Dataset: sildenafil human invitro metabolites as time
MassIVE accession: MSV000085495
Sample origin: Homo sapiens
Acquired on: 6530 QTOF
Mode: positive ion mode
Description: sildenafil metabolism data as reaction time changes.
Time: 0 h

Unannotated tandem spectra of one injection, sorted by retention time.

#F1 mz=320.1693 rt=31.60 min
100.0460 | 100 / 101.0430 | 33 / 101.0753 | 8 / 104.9643 | 36 / 119.0494 | 13
125.0531 | 18 / 131.0160 | 11 / 131.9119 | 7 / 133.1058 | 22 / 136.0581 | 20
185.1366 | 13 / 188.9025 | 14 / 202.9114 | 42 / 213.0831 | 21 / 214.8635 | 20
232.2222 | 12 / 244.1319 | 18 / 247.0692 | 27

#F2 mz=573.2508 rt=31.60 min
178.0939 | 2 / 225.1001 | 2 / 271.1131 | 3 / 306.8167 | 3 / 322.9057 | 2
343.1356 | 31 / 344.1417 | 9 / 344.8286 | 1 / 345.1368 | 1 / 350.8455 | 2
357.3903 | 2 / 372.8554 | 3 / 440.7967 | 2 / 485.1557 | 3 / 501.2288 | 11
502.2276 | 9 / 540.2439 | 1 / 573.2476 | 100

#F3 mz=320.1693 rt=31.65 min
100.0089 | 5 / 100.0465 | 100 / 100.0983 | 6 / 101.0503 | 11 / 125.0548 | 24
127.0404 | 11 / 141.0656 | 18 / 146.9400 | 12 / 147.0247 | 3 / 150.8390 | 12
156.8682 | 6 / 172.9220 | 10 / 184.8930 | 4 / 188.8985 | 8 / 193.0644 | 5
202.9246 | 11 / 235.1971 | 6 / 244.1351 | 27

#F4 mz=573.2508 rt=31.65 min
141.0695 | 2 / 253.0931 | 2 / 271.1093 | 8 / 273.1160 | 2 / 343.1385 | 38
344.1342 | 8 / 346.7707 | 3 / 350.0651 | 2 / 413.1643 | 2 / 485.2047 | 3
486.1929 | 1 / 491.6515 | 3 / 501.2372 | 26 / 502.2425 | 5 / 532.2346 | 2
543.2279 | 1 / 569.6815 | 1 / 573.2477 | 100

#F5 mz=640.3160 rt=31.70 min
100.0462 | 100 / 100.1285 | 8 / 119.0833 | 19 / 136.0616 | 7 / 155.1048 | 7
185.0916 | 16 / 211.1273 | 18 / 248.0567 | 11 / 307.0376 | 7 / 332.7997 | 7
337.0620 | 12 / 359.1479 | 12 / 359.1877 | 13 / 452.8404 | 13 / 555.1919 | 6
563.3815 | 8 / 573.2511 | 30 / 610.5141 | 7

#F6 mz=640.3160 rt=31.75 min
100.0470 | 100 / 101.0444 | 11 / 103.8845 | 8 / 124.0510 | 15 / 127.0382 | 21
136.0671 | 33 / 151.0556 | 37 / 183.0964 | 10 / 185.0879 | 34 / 246.9825 | 10
312.1343 | 15 / 317.1420 | 17 / 420.8156 | 13 / 563.3769 | 25 / 573.2378 | 62
574.2156 | 13 / 574.2518 | 9 / 625.3605 | 11

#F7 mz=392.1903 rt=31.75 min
100.0477 | 100 / 100.1033 | 15 / 127.0798 | 10 / 136.0686 | 8 / 160.0464 | 7
170.9458 | 34 / 174.8618 | 6 / 183.1121 | 72 / 202.8880 | 17 / 206.0498 | 23
212.8541 | 8 / 223.8205 | 15 / 232.8848 | 28 / 260.9079 | 6 / 268.1564 | 13
270.7990 | 13 / 294.9156 | 19 / 303.7959 | 8

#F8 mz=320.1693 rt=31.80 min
100.0444 | 100 / 100.9293 | 14 / 103.9757 | 10 / 121.1058 | 9 / 125.0581 | 23
125.9062 | 25 / 128.0633 | 37 / 131.0254 | 21 / 132.0518 | 7 / 132.9717 | 10
148.0302 | 25 / 149.0193 | 10 / 158.8632 | 31 / 169.9020 | 15 / 172.9455 | 17
182.0947 | 26 / 192.9322 | 14 / 202.9104 | 37

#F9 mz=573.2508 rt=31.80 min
143.1040 | 2 / 206.0975 | 2 / 213.1386 | 2 / 214.1598 | 2 / 253.0944 | 2
257.1093 | 2 / 271.1165 | 5 / 272.1125 | 5 / 281.1393 | 2 / 325.1248 | 3
343.1384 | 41 / 344.1312 | 10 / 345.1399 | 2 / 407.8017 | 2 / 413.1747 | 3
445.1293 | 2 / 501.2317 | 14 / 573.2496 | 100

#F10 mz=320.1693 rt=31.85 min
100.0487 | 100 / 101.0444 | 83 / 122.9710 | 17 / 125.0576 | 18 / 131.0876 | 31
144.0535 | 42 / 145.1056 | 38 / 159.8931 | 18 / 166.0629 | 34 / 186.1408 | 18
200.9384 | 49 / 202.9102 | 65 / 208.1039 | 19 / 220.9141 | 33 / 245.8943 | 49
245.9429 | 14 / 246.1386 | 27 / 293.7914 | 13

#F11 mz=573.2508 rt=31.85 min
143.1114 | 2 / 179.1449 | 2 / 197.0696 | 1 / 210.0284 | 1 / 213.1512 | 1
253.1033 | 3 / 271.1118 | 5 / 325.1042 | 3 / 342.6998 | 2 / 343.1350 | 33
344.1391 | 9 / 345.1421 | 6 / 396.8208 | 2 / 431.1989 | 2 / 498.1751 | 2
501.2296 | 11 / 502.2330 | 2 / 573.2491 | 100

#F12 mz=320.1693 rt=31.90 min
100.0476 | 100 / 100.1065 | 9 / 101.0463 | 37 / 103.9529 | 14 / 105.0631 | 13
106.9895 | 9 / 120.0871 | 9 / 125.0587 | 8 / 143.0807 | 6 / 150.1345 | 28
150.9071 | 43 / 152.8925 | 11 / 160.9102 | 6 / 168.8920 | 10 / 198.8875 | 9
200.9197 | 5 / 215.8224 | 7 / 226.9475 | 16

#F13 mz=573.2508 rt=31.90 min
169.1251 | 1 / 196.0695 | 2 / 205.0874 | 2 / 207.1686 | 3 / 222.0300 | 2
253.0987 | 3 / 271.1181 | 5 / 272.1105 | 2 / 343.1355 | 28 / 344.1365 | 6
345.1504 | 2 / 358.1260 | 2 / 378.7612 | 1 / 486.2260 | 4 / 501.2331 | 17
502.2327 | 7 / 515.2350 | 2 / 573.2516 | 100

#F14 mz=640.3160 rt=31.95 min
100.0479 | 100 / 101.0444 | 7 / 117.0590 | 5 / 121.0951 | 24 / 127.0301 | 14
136.0619 | 34 / 171.0566 | 13 / 266.9193 | 11 / 268.1109 | 8 / 271.1248 | 10
326.1474 | 8 / 395.1868 | 13 / 396.1522 | 29 / 463.1495 | 9 / 478.9499 | 19
564.3726 | 28 / 573.2535 | 9 / 606.8472 | 6

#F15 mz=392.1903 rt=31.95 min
100.0476 | 100 / 100.0784 | 21 / 100.9907 | 43 / 109.0642 | 14 / 119.0789 | 20
121.0243 | 12 / 122.0265 | 12 / 133.0974 | 29 / 135.0848 | 15 / 150.0894 | 23
169.9136 | 19 / 171.1183 | 30 / 187.0930 | 12 / 190.0371 | 18 / 211.1032 | 23
212.7901 | 25 / 216.8391 | 19 / 271.9480 | 16

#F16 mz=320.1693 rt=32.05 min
100.0454 | 100 / 101.0530 | 4 / 117.0708 | 3 / 125.0567 | 5 / 131.9645 | 8
131.9975 | 3 / 137.0914 | 20 / 145.0639 | 10 / 159.8750 | 10 / 167.0927 | 3
173.0166 | 35 / 177.0455 | 13 / 177.1147 | 3 / 184.9066 | 11 / 189.0136 | 7
202.9069 | 5 / 214.8630 | 3 / 220.9325 | 3

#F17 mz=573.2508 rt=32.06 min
103.0536 | 2 / 141.0828 | 2 / 144.1071 | 2 / 213.1447 | 4 / 253.1070 | 3
271.1134 | 6 / 315.9671 | 3 / 325.1175 | 5 / 329.0923 | 2 / 343.1362 | 38
344.1383 | 7 / 346.1483 | 2 / 359.8047 | 2 / 485.2014 | 2 / 501.2251 | 18
502.2382 | 5 / 503.0807 | 2 / 573.2482 | 100

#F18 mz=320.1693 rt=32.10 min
100.0494 | 100 / 101.0453 | 36 / 113.0590 | 35 / 125.0567 | 80 / 128.0732 | 26
129.9564 | 15 / 140.9571 | 47 / 149.0232 | 86 / 149.0923 | 17 / 160.0908 | 34
171.0617 | 43 / 174.0801 | 26 / 182.9178 | 47 / 183.0637 | 33 / 187.1166 | 38
202.9052 | 86 / 213.8556 | 29 / 232.8557 | 33

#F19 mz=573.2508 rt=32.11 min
127.1097 | 2 / 143.0699 | 2 / 143.0999 | 4 / 169.1234 | 2 / 177.0511 | 2
203.0961 | 2 / 271.1109 | 7 / 343.1346 | 32 / 344.1390 | 6 / 345.1460 | 2
413.1778 | 1 / 429.1988 | 2 / 457.1835 | 2 / 485.1994 | 2 / 501.2324 | 17
502.2322 | 5 / 517.1539 | 2 / 573.2496 | 100

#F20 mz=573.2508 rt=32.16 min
171.1120 | 3 / 253.1010 | 2 / 271.1216 | 3 / 272.1151 | 3 / 290.1260 | 1
343.1329 | 37 / 344.0904 | 1 / 344.1423 | 2 / 353.1663 | 1 / 367.1365 | 1
379.1462 | 1 / 413.1323 | 3 / 415.1628 | 2 / 438.9938 | 2 / 501.2322 | 15
502.2302 | 5 / 518.2713 | 2 / 573.2510 | 100

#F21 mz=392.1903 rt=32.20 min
100.0455 | 100 / 101.0468 | 16 / 113.9324 | 11 / 115.0071 | 38 / 136.1106 | 25
140.9115 | 38 / 156.8839 | 29 / 173.0229 | 60 / 186.9054 | 13 / 198.8747 | 31
204.8728 | 11 / 235.1859 | 17 / 259.8885 | 13 / 274.8376 | 15 / 275.0959 | 16
287.8170 | 16 / 287.8923 | 23 / 303.7878 | 38

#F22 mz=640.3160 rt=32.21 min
100.0486 | 100 / 101.0544 | 6 / 127.0365 | 13 / 129.1001 | 9 / 133.0831 | 4
136.0597 | 17 / 171.9990 | 6 / 179.0541 | 5 / 187.0949 | 5 / 211.1473 | 4
224.0589 | 4 / 253.1171 | 5 / 301.3046 | 4 / 370.8347 | 5 / 378.1023 | 5
423.1634 | 7 / 533.0249 | 5 / 574.2653 | 4

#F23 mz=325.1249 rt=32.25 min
156.9441 | 26 / 164.8681 | 30 / 173.1262 | 20 / 178.0017 | 13 / 180.0768 | 18
184.8935 | 29 / 186.9117 | 27 / 193.0437 | 21 / 202.1229 | 100 / 206.8217 | 15
206.8995 | 18 / 209.8555 | 40 / 214.8537 | 27 / 216.9322 | 16 / 220.9207 | 40
227.8686 | 27 / 244.8699 | 52 / 279.8250 | 15

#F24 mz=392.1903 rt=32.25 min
101.0500 | 70 / 109.0283 | 57 / 109.0672 | 60 / 134.8917 | 22 / 136.0649 | 85
137.1305 | 100 / 140.9194 | 27 / 170.9463 | 10 / 189.0513 | 12 / 198.8947 | 32
205.0897 | 24 / 217.8199 | 11 / 232.8686 | 32 / 233.1823 | 12 / 257.0720 | 24
258.8590 | 22 / 286.7709 | 11 / 312.8015 | 40

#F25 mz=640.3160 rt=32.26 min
100.0467 | 100 / 167.1009 | 11 / 230.1009 | 12 / 243.2039 | 7 / 273.1405 | 8
313.0533 | 9 / 327.1194 | 7 / 341.1282 | 5 / 342.1218 | 6 / 349.1902 | 7
371.1044 | 6 / 379.7949 | 5 / 496.2077 | 8 / 506.1335 | 5 / 563.3759 | 9
573.2490 | 7 / 575.2484 | 5 / 585.2430 | 6

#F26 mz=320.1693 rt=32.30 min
100.0484 | 100 / 114.9483 | 17 / 119.0811 | 9 / 142.9203 | 13 / 144.9123 | 27
178.1624 | 12 / 184.8999 | 10 / 202.8980 | 38 / 202.9428 | 5 / 215.8786 | 16
225.1635 | 5 / 234.0500 | 10 / 239.0994 | 5 / 255.0025 | 5

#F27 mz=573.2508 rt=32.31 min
102.0508 | 1 / 245.1155 | 1 / 246.0499 | 3 / 252.1320 | 2 / 253.1074 | 6
271.1179 | 4 / 313.8850 | 4 / 325.1194 | 3 / 327.1284 | 1 / 336.8546 | 1
343.1345 | 31 / 344.1412 | 2 / 369.1500 | 1 / 371.1552 | 2 / 413.1715 | 3
501.2229 | 14 / 502.2408 | 5 / 573.2488 | 100

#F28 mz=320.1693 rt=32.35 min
100.0466 | 100 / 113.0552 | 4 / 114.9133 | 7 / 114.9555 | 11 / 117.0659 | 26
133.9859 | 5 / 134.0064 | 5 / 144.0612 | 3 / 158.8909 | 9 / 171.1122 | 4
174.8837 | 14 / 202.9015 | 13 / 214.8489 | 17 / 215.8630 | 3 / 220.9216 | 5
223.1138 | 3 / 232.8464 | 8 / 313.0755 | 4

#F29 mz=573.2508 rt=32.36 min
144.9784 | 3 / 171.0588 | 3 / 187.1413 | 2 / 197.0828 | 2 / 215.8892 | 2
254.1031 | 5 / 271.1158 | 5 / 272.1031 | 2 / 326.1269 | 2 / 343.1373 | 33
344.1379 | 12 / 379.2097 | 2 / 485.2137 | 3 / 486.2033 | 2 / 501.2263 | 12
502.2250 | 2 / 505.0064 | 2 / 573.2514 | 100

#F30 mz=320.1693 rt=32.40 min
100.0461 | 100 / 100.1188 | 6 / 101.0875 | 4 / 115.0674 | 5 / 116.9369 | 18
125.0578 | 25 / 126.0598 | 9 / 128.9417 | 7 / 144.0493 | 10 / 145.0117 | 6
146.9139 | 8 / 157.0232 | 4 / 186.9121 | 5 / 188.9198 | 6 / 214.8532 | 10
232.8585 | 11 / 276.2439 | 4 / 276.8323 | 4

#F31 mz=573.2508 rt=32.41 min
109.0956 | 3 / 143.1059 | 2 / 195.0659 | 2 / 202.1154 | 1 / 245.0978 | 2
246.1432 | 2 / 271.1133 | 6 / 272.1106 | 3 / 343.1325 | 26 / 344.1382 | 7
366.7823 | 4 / 413.1796 | 2 / 429.1973 | 2 / 485.1883 | 4 / 501.2266 | 15
502.2313 | 5 / 541.1546 | 2 / 573.2473 | 100

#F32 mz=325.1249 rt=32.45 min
111.0726 | 9 / 112.9962 | 9 / 123.0737 | 18 / 135.0930 | 4 / 136.9194 | 15
154.0727 | 5 / 170.8632 | 16 / 173.1145 | 40 / 174.8690 | 5 / 186.0074 | 11
186.0415 | 9 / 199.8843 | 45 / 202.9003 | 100 / 207.1102 | 38 / 207.1525 | 10
226.9187 | 6 / 228.9638 | 6 / 293.2923 | 4

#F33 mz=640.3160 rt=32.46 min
100.0449 | 100 / 103.0430 | 11 / 140.8866 | 13 / 159.9734 | 53 / 203.0757 | 19
215.8798 | 17 / 310.0551 | 12 / 311.1559 | 22 / 313.1314 | 15 / 325.1263 | 15
413.1287 | 15 / 415.3753 | 8 / 421.7369 | 8 / 482.7078 | 13 / 483.1620 | 20
570.2580 | 8 / 573.2482 | 36 / 623.3909 | 7

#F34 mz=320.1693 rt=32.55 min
100.0458 | 100 / 100.9284 | 23 / 100.9430 | 20 / 101.0439 | 40 / 102.9663 | 83
131.0818 | 15 / 140.9187 | 29 / 145.0293 | 24 / 148.8861 | 10 / 156.8830 | 18
156.9175 | 11 / 158.9039 | 11 / 184.8866 | 17 / 201.1629 | 35 / 202.8995 | 15
214.8528 | 72 / 233.1012 | 12 / 276.8261 | 48

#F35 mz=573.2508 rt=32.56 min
142.9383 | 2 / 187.1374 | 4 / 209.0808 | 2 / 230.1225 | 2 / 244.0705 | 2
245.1131 | 2 / 253.1077 | 3 / 271.1191 | 5 / 343.1350 | 46 / 343.3996 | 1
344.1432 | 3 / 415.2222 | 2 / 485.1982 | 2 / 501.2271 | 16 / 502.2220 | 5
504.2460 | 3 / 515.2124 | 2 / 573.2511 | 100

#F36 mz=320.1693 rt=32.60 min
100.0456 | 100 / 101.0495 | 11 / 112.8683 | 14 / 126.8288 | 10 / 134.0950 | 5
140.9510 | 24 / 152.9471 | 12 / 160.9091 | 11 / 172.8898 | 7 / 183.9200 | 14
186.9053 | 7 / 188.0298 | 9 / 190.9163 | 7 / 198.9241 | 8 / 202.8952 | 6
212.8634 | 13 / 216.9029 | 9 / 286.7845 | 21

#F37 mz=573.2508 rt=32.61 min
123.0815 | 4 / 131.0868 | 2 / 175.0741 | 3 / 181.0742 | 1 / 271.1176 | 6
272.1157 | 2 / 303.0527 | 2 / 325.0647 | 2 / 325.1211 | 2 / 341.1031 | 1
343.1330 | 37 / 344.1386 | 6 / 349.0204 | 1 / 387.1509 | 2 / 501.1662 | 2
501.2280 | 16 / 502.2269 | 6 / 573.2481 | 100

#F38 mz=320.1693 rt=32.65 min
100.0463 | 100 / 101.9147 | 5 / 111.0473 | 10 / 116.9089 | 11 / 122.9881 | 7
125.0557 | 18 / 127.8651 | 13 / 147.0785 | 9 / 147.1199 | 4 / 152.8979 | 5
166.8515 | 4 / 184.9149 | 3 / 195.8374 | 3 / 218.9134 | 8 / 232.8673 | 3
244.1063 | 2 / 291.0931 | 7 / 312.7047 | 4

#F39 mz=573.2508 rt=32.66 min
101.0565 | 1 / 147.0371 | 2 / 163.0903 | 1 / 214.9110 | 2 / 249.0774 | 2
271.1083 | 5 / 325.1216 | 3 / 326.1260 | 2 / 343.1319 | 45 / 344.1473 | 3
393.0407 | 2 / 479.1861 | 2 / 485.1965 | 3 / 487.1968 | 2 / 501.2311 | 10
502.2390 | 6 / 503.2243 | 1 / 573.2535 | 100

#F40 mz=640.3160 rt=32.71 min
100.0483 | 100 / 101.0598 | 62 / 136.0557 | 56 / 176.9862 | 44 / 187.1123 | 46
195.0587 | 15 / 211.1372 | 17 / 254.1394 | 27 / 315.1189 | 41 / 315.1730 | 18
339.0518 | 32 / 358.7743 | 24 / 377.1517 | 25 / 432.6667 | 17 / 469.1826 | 15
527.1981 | 17 / 561.3481 | 21 / 573.2307 | 23

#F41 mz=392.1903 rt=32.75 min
100.0440 | 100 / 101.0933 | 10 / 127.0809 | 55 / 129.0362 | 39 / 143.0936 | 13
152.9019 | 12 / 154.9801 | 26 / 172.8577 | 36 / 173.0533 | 27 / 186.0954 | 33
192.8645 | 13 / 220.9064 | 28 / 232.8596 | 17 / 242.8583 | 11 / 245.1387 | 19
269.7965 | 32 / 301.7712 | 13 / 377.2167 | 28

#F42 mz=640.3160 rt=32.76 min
100.0484 | 100 / 101.0504 | 10 / 120.0519 | 21 / 136.0548 | 22 / 247.1233 | 3
249.1219 | 8 / 271.1045 | 6 / 441.1366 | 6 / 494.7121 | 4 / 495.1710 | 4
523.1440 | 8 / 544.1261 | 3 / 553.2510 | 7 / 573.2647 | 5 / 574.2816 | 5
585.2475 | 5 / 587.2004 | 7 / 624.2726 | 4

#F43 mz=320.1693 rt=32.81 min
100.0469 | 100 / 101.0538 | 35 / 101.1010 | 4 / 106.9402 | 18 / 109.0645 | 4
123.0142 | 8 / 125.0585 | 13 / 132.8772 | 5 / 155.0840 | 7 / 169.0710 | 3
173.9891 | 4 / 198.9361 | 7 / 202.9110 | 22 / 214.8585 | 16 / 215.8607 | 5
220.9163 | 21 / 221.1426 | 4 / 253.1971 | 3

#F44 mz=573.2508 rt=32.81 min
129.0995 | 2 / 154.0583 | 2 / 162.1322 | 2 / 188.1080 | 1 / 195.0657 | 3
243.1044 | 3 / 271.1046 | 5 / 343.1339 | 29 / 344.1328 | 5 / 413.1819 | 3
437.8616 | 1 / 457.1785 | 1 / 485.1788 | 3 / 501.2307 | 14 / 502.2257 | 4
503.2469 | 2 / 504.2499 | 2 / 573.2479 | 100

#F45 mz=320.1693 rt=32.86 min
100.0474 | 100 / 100.9271 | 8 / 101.0613 | 21 / 115.0072 | 5 / 125.0585 | 34
126.1484 | 5 / 128.9808 | 9 / 140.9082 | 13 / 173.0653 | 12 / 202.9106 | 27
212.8669 | 12 / 213.8478 | 21 / 215.8525 | 19 / 244.1754 | 8 / 272.8327 | 9
298.7871 | 7 / 309.9241 | 7 / 317.1813 | 5

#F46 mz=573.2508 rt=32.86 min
134.0856 | 2 / 253.1003 | 2 / 271.1121 | 6 / 272.1175 | 3 / 309.8300 | 2
321.0765 | 2 / 343.1347 | 28 / 344.1393 | 9 / 345.1405 | 2 / 457.1684 | 2
480.8335 | 2 / 485.1850 | 3 / 487.1911 | 2 / 501.2286 | 11 / 502.2308 | 3
503.2240 | 2 / 518.1945 | 3 / 573.2522 | 100

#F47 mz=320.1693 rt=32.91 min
100.0454 | 100 / 101.0407 | 12 / 109.0929 | 25 / 115.0447 | 10 / 122.9551 | 15
128.8711 | 17 / 132.9146 | 16 / 133.0513 | 6 / 140.9116 | 11 / 146.9108 | 8
146.9440 | 8 / 152.0674 | 22 / 152.8981 | 15 / 165.0692 | 8 / 173.1226 | 10
184.0277 | 7 / 191.0386 | 19 / 203.9030 | 11

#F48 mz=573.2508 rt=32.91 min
130.0112 | 3 / 168.0303 | 2 / 175.1110 | 3 / 193.0785 | 2 / 199.1006 | 2
225.0184 | 2 / 253.1151 | 2 / 271.1137 | 5 / 325.1219 | 3 / 343.1353 | 36
344.1405 | 12 / 413.1676 | 2 / 420.7585 | 2 / 485.1914 | 6 / 501.2197 | 17
502.2432 | 3 / 503.2177 | 2 / 573.2486 | 100

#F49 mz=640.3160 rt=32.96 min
100.0063 | 13 / 100.0495 | 100 / 113.0575 | 58 / 114.0541 | 21 / 133.0811 | 23
134.0866 | 17 / 208.1235 | 26 / 217.9745 | 13 / 263.0959 | 25 / 265.1270 | 19
265.1881 | 21 / 291.8385 | 33 / 295.0698 | 17 / 312.0451 | 17 / 317.1548 | 15
467.2859 | 14 / 491.7646 | 27 / 573.2439 | 26

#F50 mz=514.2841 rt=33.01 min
100.0486 | 100 / 101.0529 | 42 / 101.0763 | 18 / 113.0603 | 18 / 199.1319 | 23
204.0150 | 20 / 210.0262 | 16 / 215.1365 | 25 / 216.8589 | 16 / 223.1061 | 16
239.0543 | 20 / 299.7846 | 17 / 306.9385 | 20 / 315.0978 | 15 / 363.8398 | 10
364.1727 | 31 / 433.1612 | 11 / 501.1550 | 11

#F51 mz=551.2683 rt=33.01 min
141.1027 | 100 / 151.0695 | 20 / 163.1111 | 34 / 219.0788 | 56 / 228.0655 | 33
228.9503 | 10 / 262.0842 | 30 / 264.1713 | 6 / 266.8647 | 8 / 285.2482 | 6
331.0932 | 25 / 335.8503 | 11 / 338.3389 | 6 / 343.1355 | 31 / 378.8925 | 10
387.1070 | 22 / 508.3362 | 42 / 540.8627 | 9

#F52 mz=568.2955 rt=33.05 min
100.0479 | 100 / 101.0482 | 13 / 123.1077 | 3 / 143.0697 | 10 / 352.8254 | 2

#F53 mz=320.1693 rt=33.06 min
100.0420 | 100 / 124.9357 | 36 / 125.0644 | 31 / 129.0722 | 75 / 135.0175 | 42
149.0191 | 40 / 153.0544 | 41 / 168.9000 | 36 / 182.9130 | 22 / 188.0206 | 27
190.8154 | 21 / 202.1308 | 12 / 202.9009 | 54 / 211.0840 | 26 / 220.9211 | 25
228.1450 | 20 / 238.1966 | 14 / 312.0777 | 21

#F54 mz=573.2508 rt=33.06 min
217.1161 | 3 / 271.1126 | 13 / 272.1164 | 2 / 276.8998 | 2 / 287.1062 | 1
325.1280 | 3 / 343.1348 | 30 / 343.2158 | 3 / 344.1260 | 4 / 376.0798 | 3
458.1907 | 3 / 485.2039 | 2 / 486.1922 | 1 / 501.2270 | 18 / 502.0194 | 1
502.2294 | 6 / 503.2458 | 2 / 573.2504 | 100

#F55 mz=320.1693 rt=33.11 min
100.0463 | 100 / 100.9940 | 12 / 107.9319 | 17 / 110.9717 | 16 / 125.0576 | 15
128.0750 | 6 / 130.8815 | 7 / 132.8859 | 9 / 154.0848 | 7 / 159.0712 | 9
160.9123 | 6 / 169.0941 | 28 / 171.0580 | 34 / 172.0898 | 13 / 192.1144 | 15
202.9109 | 27 / 232.8679 | 17 / 239.0361 | 18

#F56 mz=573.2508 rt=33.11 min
172.0940 | 2 / 173.0589 | 3 / 215.0424 | 3 / 237.1652 | 2 / 253.1043 | 4
271.1100 | 3 / 303.0709 | 2 / 317.1075 | 2 / 325.1211 | 8 / 343.1351 | 40
344.1302 | 4 / 457.2003 | 3 / 485.1860 | 4 / 501.2259 | 19 / 502.2278 | 5
504.2480 | 3 / 567.9020 | 2 / 573.2482 | 100

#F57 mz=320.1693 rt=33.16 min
100.0452 | 100 / 108.9662 | 15 / 122.9075 | 3 / 135.1090 | 9 / 144.9284 | 15
150.1719 | 6 / 158.0880 | 27 / 170.0026 | 14 / 170.0289 | 9 / 172.9733 | 4
202.9055 | 16 / 215.0758 | 7 / 229.2031 | 7 / 279.7085 | 3 / 284.8250 | 3
290.8573 | 12 / 297.8934 | 3 / 312.9928 | 3

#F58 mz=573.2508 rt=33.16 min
151.0321 | 1 / 155.0782 | 2 / 201.1267 | 2 / 264.0657 | 2 / 271.1149 | 6
325.1157 | 2 / 343.1354 | 27 / 344.1263 | 6 / 413.1777 | 2 / 458.1859 | 1
485.1938 | 2 / 486.2062 | 2 / 497.1989 | 1 / 501.2230 | 22 / 502.2338 | 4
502.7638 | 1 / 503.2296 | 2 / 573.2508 | 100

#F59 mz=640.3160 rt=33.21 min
100.0137 | 16 / 100.0482 | 100 / 129.0741 | 19 / 133.0830 | 19 / 165.0492 | 9
174.8095 | 7 / 201.1111 | 11 / 224.1808 | 9 / 245.1106 | 16 / 253.1205 | 12
273.1439 | 14 / 292.2061 | 13 / 369.1781 | 15 / 491.0362 | 7 / 563.3815 | 7
573.2328 | 30 / 574.2614 | 9 / 625.3037 | 24

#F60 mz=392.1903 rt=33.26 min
100.0453 | 100 / 102.0951 | 6 / 113.0786 | 6 / 134.0640 | 11 / 143.0399 | 7
147.0746 | 4 / 154.9244 | 4 / 157.0975 | 6 / 160.9049 | 26 / 195.1057 | 24
195.1561 | 5 / 208.9590 | 9 / 232.8697 | 8 / 234.9027 | 19 / 252.0406 | 13
265.0883 | 19 / 280.9017 | 7 / 292.8435 | 9

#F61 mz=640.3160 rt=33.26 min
100.0466 | 100 / 100.9329 | 11 / 101.0501 | 20 / 211.1321 | 22 / 223.0941 | 15
226.1178 | 9 / 281.1143 | 8 / 334.8965 | 12 / 353.1936 | 12 / 474.2643 | 9
512.2553 | 10 / 519.1897 | 44 / 523.6846 | 8 / 546.6068 | 12 / 556.2407 | 12
573.2528 | 17 / 574.2358 | 15 / 590.1593 | 11

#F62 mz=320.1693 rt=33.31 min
100.0443 | 100 / 105.0688 | 14 / 107.0871 | 23 / 121.0566 | 15 / 121.0784 | 10
125.0533 | 20 / 129.0632 | 11 / 136.0562 | 23 / 151.0810 | 24 / 153.0708 | 11
159.1111 | 18 / 163.0756 | 11 / 172.1311 | 6 / 184.9007 | 46 / 202.9073 | 53
204.0924 | 8 / 290.1173 | 44 / 290.1732 | 9

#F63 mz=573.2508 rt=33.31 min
171.0534 | 2 / 213.1481 | 3 / 251.0971 | 2 / 253.1004 | 5 / 254.1084 | 2
271.1093 | 16 / 272.1088 | 2 / 291.1426 | 2 / 343.1360 | 41 / 344.1372 | 6
375.1518 | 3 / 390.9471 | 3 / 413.1830 | 2 / 432.1975 | 3 / 485.1951 | 2
501.2284 | 21 / 502.2310 | 7 / 573.2531 | 100

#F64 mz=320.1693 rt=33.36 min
100.0463 | 100 / 100.9071 | 15 / 105.0763 | 10 / 110.9718 | 16 / 112.9864 | 15
121.0809 | 6 / 124.9504 | 5 / 125.0307 | 6 / 125.0601 | 35 / 129.0715 | 13
136.9269 | 13 / 137.0584 | 19 / 140.9150 | 19 / 147.1171 | 6 / 164.8230 | 15
164.9661 | 5 / 166.9258 | 17 / 184.8985 | 44

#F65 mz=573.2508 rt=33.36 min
140.0712 | 7 / 165.0499 | 4 / 169.0445 | 3 / 253.0964 | 4 / 271.1094 | 7
325.1127 | 3 / 343.1368 | 29 / 344.1393 | 3 / 384.1021 | 2 / 429.1995 | 1
457.2044 | 2 / 469.1325 | 1 / 485.1964 | 2 / 490.1695 | 2 / 501.2269 | 13
502.2198 | 4 / 503.2069 | 2 / 573.2480 | 100

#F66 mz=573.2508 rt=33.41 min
101.0487 | 2 / 103.0472 | 2 / 110.0672 | 2 / 118.0804 | 2 / 159.0731 | 1
189.0831 | 1 / 253.1012 | 2 / 271.1152 | 3 / 271.8600 | 1 / 325.1240 | 2
343.1337 | 21 / 344.1496 | 4 / 367.1397 | 1 / 392.1953 | 2 / 457.1909 | 2
485.2071 | 6 / 501.2249 | 12 / 573.2465 | 100

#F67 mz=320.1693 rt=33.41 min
100.0451 | 100 / 109.0614 | 24 / 125.0590 | 21 / 130.8823 | 13 / 145.0876 | 3
145.1161 | 4 / 151.0367 | 7 / 154.0768 | 17 / 162.8991 | 5 / 198.9288 | 6
202.9036 | 10 / 227.7741 | 6 / 230.8725 | 10 / 231.0658 | 5 / 259.8975 | 6
260.8628 | 8 / 260.8932 | 7 / 318.1198 | 3

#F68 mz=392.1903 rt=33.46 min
100.0455 | 100 / 112.9646 | 72 / 119.0376 | 19 / 119.0861 | 17 / 126.0357 | 9
136.0442 | 8 / 137.0917 | 14 / 193.0884 | 14 / 199.1209 | 12 / 216.0815 | 10
230.8658 | 19 / 232.8784 | 12 / 235.8799 | 15 / 242.8765 | 13 / 265.0609 | 15
272.8785 | 24 / 277.1739 | 27 / 352.8561 | 8

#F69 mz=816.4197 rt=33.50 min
100.0470 | 100 / 102.0518 | 17 / 110.0710 | 21 / 120.0759 | 37 / 129.1013 | 90
136.0757 | 23 / 143.0745 | 19 / 143.1197 | 12 / 183.1463 | 11 / 214.1187 | 10
217.1296 | 12 / 226.1216 | 15 / 227.1013 | 15 / 245.1286 | 11 / 259.1034 | 10
314.1844 | 10 / 493.2552 | 14 / 736.6965 | 10

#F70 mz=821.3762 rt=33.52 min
102.0536 | 2 / 110.0699 | 3 / 120.0806 | 3 / 127.0840 | 1 / 129.1008 | 5
136.0741 | 2 / 159.0898 | 1 / 169.1427 | 1 / 173.1138 | 1 / 233.1624 | 1
299.1245 | 1 / 313.1349 | 1 / 343.1370 | 2 / 501.2349 | 2 / 512.2525 | 1
591.2618 | 1 / 749.3726 | 1 / 821.3752 | 100

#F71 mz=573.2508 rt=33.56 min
100.0488 | 1 / 116.0813 | 1 / 253.1030 | 2 / 271.1162 | 5 / 289.1273 | 1
325.1277 | 1 / 341.1436 | 1 / 343.1352 | 27 / 344.1410 | 7 / 345.1418 | 1
413.1689 | 1 / 485.1928 | 3 / 486.1971 | 1 / 501.2282 | 13 / 502.2325 | 4
503.2381 | 1 / 573.2502 | 100

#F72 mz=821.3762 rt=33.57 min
104.0512 | 1 / 110.0699 | 1 / 120.0797 | 1 / 129.0991 | 1 / 136.0744 | 1
229.1049 | 1 / 343.1330 | 3 / 361.1407 | 1 / 501.2222 | 1 / 591.2584 | 2
592.2626 | 1 / 749.3459 | 2 / 750.3570 | 1 / 821.3749 | 100

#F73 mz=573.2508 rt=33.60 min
253.1040 | 3 / 271.1166 | 6 / 272.1208 | 1 / 289.1222 | 1 / 325.1226 | 2
343.1355 | 35 / 344.1391 | 6 / 345.1359 | 1 / 485.1991 | 3 / 501.2296 | 13
502.2357 | 4 / 573.2496 | 100

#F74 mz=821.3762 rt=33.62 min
120.0819 | 1 / 129.1020 | 1 / 343.1345 | 3 / 501.2249 | 1 / 591.2565 | 3
592.2604 | 1 / 749.3582 | 1 / 750.3557 | 1 / 821.3748 | 100
